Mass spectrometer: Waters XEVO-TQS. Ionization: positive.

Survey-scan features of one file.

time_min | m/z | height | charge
5.84 | 834.034 | 2.4e7 | -
5.86 | 736.873 | 2.6e7 | -
5.90 | 240.138 | 2.5e7 | -
5.94 | 834.098 | 2.3e7 | -
5.96 | 833.650 | 2.5e7 | -
6.00 | 833.906 | 2.5e7 | -
6.00 | 327.394 | 2.2e7 | -
6.04 | 832.434 | 2.4e7 | -
6.05 | 832.498 | 2.5e7 | -
6.07 | 833.778 | 2.4e7 | -
6.07 | 834.034 | 2.3e7 | -
6.11 | 734.376 | 2.3e7 | -
6.11 | 487.749 | 2.3e7 | -
6.13 | 409.525 | 2.8e7 | -
6.15 | 513.801 | 3.4e7 | -
6.17 | 833.714 | 2.3e7 | -
6.19 | 612.377 | 2.7e7 | -
6.23 | 240.266 | 2.6e7 | -
6.23 | 240.330 | 2.5e7 | -
6.23 | 737.193 | 2.2e7 | -
6.26 | 736.873 | 2.6e7 | -
6.26 | 736.937 | 2.6e7 | -
6.28 | 686.563 | 2.5e7 | -
6.28 | 240.202 | 2.3e7 | -
6.30 | 737.065 | 2.8e7 | -
6.30 | 833.970 | 2.6e7 | -
6.30 | 736.745 | 2.5e7 | -
6.30 | 832.498 | 2.3e7 | -
6.36 | 833.842 | 2.5e7 | -
6.36 | 536.269 | 2.4e7 | -
6.38 | 535.693 | 2.5e7 | -
6.40 | 737.129 | 2.6e7 | -
6.40 | 757.483 | 2.5e7 | -
6.42 | 535.629 | 2.2e7 | -
6.44 | 833.650 | 2.4e7 | -
6.44 | 832.370 | 2.3e7 | -
6.44 | 834.098 | 2.3e7 | -
6.47 | 834.162 | 2.3e7 | -
6.49 | 832.434 | 2.4e7 | -
6.57 | 712.550 | 2.4e7 | -
6.64 | 487.749 | 2.5e7 | -
6.64 | 694.756 | 2.2e7 | -
6.66 | 736.937 | 2.6e7 | -
6.66 | 240.202 | 2.3e7 | -
6.70 | 240.266 | 2.5e7 | -
6.72 | 585.173 | 2.2e7 | -
6.76 | 536.269 | 2.3e7 | -
6.78 | 832.370 | 2.3e7 | -
6.82 | 612.377 | 2.4e7 | -
6.84 | 585.045 | 2.6e7 | -
6.93 | 585.237 | 2.6e7 | -
6.95 | 737.001 | 2.5e7 | -
6.97 | 757.483 | 2.5e7 | -
7.03 | 459.775 | 2.9e7 | -
7.04 | 736.873 | 2.4e7 | -
7.10 | 834.034 | 2.4e7 | -
7.10 | 834.162 | 2.2e7 | -
7.12 | 833.842 | 2.5e7 | -
7.12 | 833.586 | 2.4e7 | -
7.14 | 833.714 | 2.5e7 | -
7.14 | 736.809 | 2.2e7 | -
7.20 | 240.202 | 2.5e7 | -
7.20 | 612.377 | 2.3e7 | -
7.22 | 736.937 | 2.4e7 | -
7.23 | 536.269 | 2.5e7 | -
7.23 | 833.202 | 2.5e7 | -
7.23 | 327.394 | 2.3e7 | -
7.25 | 833.970 | 2.5e7 | -
7.37 | 833.778 | 2.7e7 | -
7.41 | 834.098 | 2.4e7 | -
7.43 | 585.237 | 2.6e7 | -
7.43 | 694.628 | 2.4e7 | -
7.44 | 240.266 | 2.4e7 | -
7.50 | 535.693 | 2.6e7 | -
7.50 | 686.499 | 2.3e7 | -
7.54 | 833.714 | 2.3e7 | -
7.56 | 757.483 | 3.0e7 | -
7.58 | 714.470 | 2.4e7 | -
7.65 | 303.644 | 2.8e7 | -
7.69 | 832.370 | 2.5e7 | -
7.71 | 240.138 | 2.4e7 | -
7.75 | 715.302 | 2.8e7 | -
7.75 | 833.778 | 2.7e7 | -
7.81 | 834.034 | 2.3e7 | -
7.83 | 585.237 | 2.4e7 | -
7.88 | 686.499 | 2.3e7 | -
7.90 | 832.498 | 2.5e7 | -
7.92 | 515.850 | 2.9e7 | -
7.92 | 737.001 | 2.4e7 | -
7.94 | 832.370 | 2.3e7 | -
7.96 | 303.644 | 2.9e7 | -
7.98 | 757.483 | 2.7e7 | -
7.98 | 712.550 | 2.2e7 | -
8.00 | 535.629 | 2.2e7 | -
8.03 | 686.435 | 2.8e7 | -
8.03 | 694.628 | 2.5e7 | -
8.03 | 240.202 | 2.5e7 | -
8.03 | 240.074 | 2.3e7 | -
8.07 | 737.001 | 2.6e7 | -
8.09 | 833.714 | 2.5e7 | -
